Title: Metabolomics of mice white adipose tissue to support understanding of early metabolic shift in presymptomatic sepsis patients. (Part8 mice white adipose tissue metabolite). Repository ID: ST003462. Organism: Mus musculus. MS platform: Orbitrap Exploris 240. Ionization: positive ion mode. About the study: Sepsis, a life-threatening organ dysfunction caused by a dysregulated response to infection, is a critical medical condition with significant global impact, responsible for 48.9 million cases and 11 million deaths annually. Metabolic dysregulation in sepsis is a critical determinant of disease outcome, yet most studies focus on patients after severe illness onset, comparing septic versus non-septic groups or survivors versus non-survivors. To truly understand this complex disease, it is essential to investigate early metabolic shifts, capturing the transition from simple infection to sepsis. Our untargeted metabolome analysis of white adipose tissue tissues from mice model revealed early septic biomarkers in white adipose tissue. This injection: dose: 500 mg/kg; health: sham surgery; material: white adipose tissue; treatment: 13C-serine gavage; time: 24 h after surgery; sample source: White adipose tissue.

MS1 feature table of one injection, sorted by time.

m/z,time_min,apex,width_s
795.718,7.02,4.2e5,2
227.212,7.02,3.7e5,3
795.574,7.02,3.0e5,3
795.860,7.02,2.8e5,2
116.107,7.02,2.2e5,5
788.915,7.02,1.6e5,3
157.086,7.02,1.6e5,3
696.252,7.02,1.3e5,3
796.146,7.02,1.3e5,4
696.378,7.02,1.0e5,5
72.044,7.02,9.1e4,10
86.060,7.02,7.6e4,9
212.176,7.03,3.5e5,3
474.291,7.03,1.5e5,3
143.118,7.03,1.2e5,3
535.345,7.03,1.1e5,6
231.159,7.03,1.0e5,5
111.117,7.05,3.7e5,3
266.223,7.05,2.2e5,3
818.256,7.05,1.4e5,4
271.115,7.05,1.0e5,6
249.170,7.05,1.0e5,4
101.096,7.05,7.9e4,17
159.102,7.05,6.6e4,5
251.126,7.05,6.0e4,4
233.175,7.05,5.4e4,4
69.070,7.06,2.8e5,3
141.091,7.06,2.4e5,19
169.120,7.06,2.3e5,3
158.118,7.06,2.2e5,5
213.110,7.06,1.7e5,5
116.071,7.06,1.1e5,19
221.138,7.06,1.0e5,5
181.085,7.06,8.7e4,5
166.086,7.06,6.9e4,4
71.049,7.06,6.3e4,5
83.049,7.06,5.9e4,3
279.159,7.06,5.8e4,5
453.344,7.07,4.0e5,3
123.080,7.07,1.8e5,37
87.080,7.07,1.4e5,43
342.249,7.07,1.3e5,5
617.327,7.07,1.3e5,3
228.159,7.07,1.1e5,3
173.078,7.07,7.1e4,9
161.096,7.07,5.8e4,6
199.126,7.07,5.4e4,4
325.222,7.08,5.5e5,5
339.228,7.08,1.7e5,3
347.204,7.08,1.4e5,5
769.063,7.09,1.5e5,4
201.112,7.09,8.1e4,7
199.133,7.09,7.9e4,11
846.267,7.10,2.3e5,5
769.335,7.10,2.3e5,3
845.965,7.10,2.2e5,5
769.152,7.10,2.1e5,3
769.242,7.10,1.9e5,5
845.868,7.10,1.9e5,3
770.424,7.10,1.9e5,7
846.166,7.10,1.8e5,4
770.517,7.10,1.8e5,3
207.099,7.10,1.6e5,3
819.045,7.10,1.3e5,4
566.428,7.10,1.2e5,3
939.735,7.10,8.9e4,3
211.095,7.10,6.3e4,4
127.112,7.10,5.1e4,4
88.022,7.11,5.6e5,3
245.138,7.11,3.9e5,3
285.131,7.11,1.9e5,3
846.067,7.11,1.9e5,4
770.608,7.11,1.7e5,4
386.275,7.11,1.2e5,5
263.889,7.11,1.0e5,19
481.400,7.12,2.9e5,3
306.155,7.12,2.6e5,3
343.136,7.12,1.8e5,3
229.107,7.12,1.3e5,3
705.305,7.12,1.2e5,6
147.080,7.12,1.1e5,3
531.837,7.12,9.1e4,3
770.788,7.12,8.8e4,7
311.110,7.12,8.7e4,5
184.133,7.13,2.2e5,4
149.096,7.13,1.1e5,10
770.701,7.13,1.1e5,3
215.093,7.13,1.0e5,19
335.134,7.15,5.3e5,3
229.143,7.15,5.2e5,3
301.162,7.15,4.1e5,3
269.136,7.15,2.7e5,4
277.141,7.15,2.4e5,3
246.170,7.15,1.3e5,5
249.110,7.15,1.2e5,3
88.112,7.15,8.6e4,17
476.307,7.15,7.8e4,18
241.141,7.16,4.0e5,4
81.070,7.16,2.1e5,6
187.133,7.16,1.5e5,3
819.249,7.16,1.2e5,6
278.888,7.16,1.1e5,19
141.102,7.16,1.1e5,19
119.086,7.16,1.1e5,7
430.301,7.16,1.1e5,3
205.988,7.16,1.0e5,19
287.149,7.16,9.4e4,16
313.310,7.16,8.7e4,9
321.131,7.17,5.4e5,3
223.130,7.17,4.9e5,5
169.122,7.17,3.6e5,5
163.075,7.17,2.6e5,7
186.149,7.17,2.6e5,4
299.149,7.17,2.5e5,3
168.138,7.17,2.1e5,5
137.096,7.17,2.0e5,7
149.023,7.17,1.4e5,11
97.065,7.17,1.4e5,49
135.080,7.17,1.2e5,3
253.142,7.17,8.8e4,16
107.086,7.18,4.5e5,7
191.104,7.18,2.4e5,5
113.096,7.18,1.3e5,17
308.900,7.18,1.3e5,59
300.202,7.18,7.6e4,13
197.117,7.19,1.5e5,17
621.393,7.20,4.1e5,3
255.122,7.20,9.1e4,5
257.137,7.20,8.8e4,4
115.037,7.20,8.5e4,3
283.152,7.20,6.8e4,3
290.160,7.20,6.5e4,4
643.407,7.21,3.6e5,3
117.091,7.21,3.0e5,7
434.275,7.21,2.9e5,3
756.628,7.21,1.5e5,4
207.099,7.21,1.4e5,4
99.080,7.21,1.2e5,5
236.072,7.21,1.0e5,17
233.175,7.21,9.8e4,5
226.952,7.21,8.1e4,14
233.115,7.22,3.6e5,2
207.159,7.22,2.7e5,5
145.101,7.22,2.5e5,3
175.133,7.22,1.5e5,5
139.112,7.22,1.5e5,11
215.127,7.22,1.2e5,12
239.126,7.22,9.5e4,3
163.112,7.22,9.2e4,5
86.096,7.22,8.3e4,18
128.071,7.22,7.5e4,17
267.925,7.22,7.4e4,4
205.086,7.22,6.8e4,5
131.107,7.23,1.6e5,4
235.154,7.23,1.6e5,4
180.102,7.23,9.5e4,4
297.204,7.23,8.3e4,3
121.050,7.25,5.4e5,3
101.060,7.25,3.7e5,6
98.984,7.25,3.5e5,2
687.433,7.25,2.8e5,3
181.122,7.25,1.4e5,20
225.148,7.25,1.0e5,5
83.085,7.25,8.8e4,17
298.877,7.25,6.7e4,4
127.112,7.26,8.8e4,6
102.128,7.26,7.4e4,5
336.165,7.27,5.0e5,3
836.860,7.27,4.0e5,5
753.327,7.27,4.0e5,4
836.918,7.27,3.4e5,3
791.921,7.27,3.0e5,4
792.923,7.27,3.0e5,3
193.122,7.27,2.2e5,3
236.907,7.27,1.6e5,31
118.979,7.27,1.2e5,67
344.228,7.27,1.0e5,20
179.961,7.28,5.5e5,3
133.101,7.28,5.2e5,3
223.130,7.28,4.8e5,3
93.070,7.28,3.9e5,3
183.102,7.28,3.4e5,36
163.061,7.28,2.8e5,3
753.426,7.28,2.7e5,3
142.123,7.28,2.5e5,3
837.084,7.28,2.5e5,3
837.193,7.28,2.4e5,3
183.138,7.28,1.8e5,7
75.044,7.28,1.7e5,10
171.102,7.29,5.2e5,3
202.144,7.29,4.4e5,3
123.117,7.29,3.7e5,14
792.271,7.31,5.0e5,6
792.867,7.31,4.0e5,5
791.673,7.31,3.9e5,5
771.836,7.31,3.8e5,5
809.925,7.31,2.4e5,3
83.086,7.32,5.1e5,3
173.117,7.32,4.7e5,5
154.123,7.32,3.3e5,4
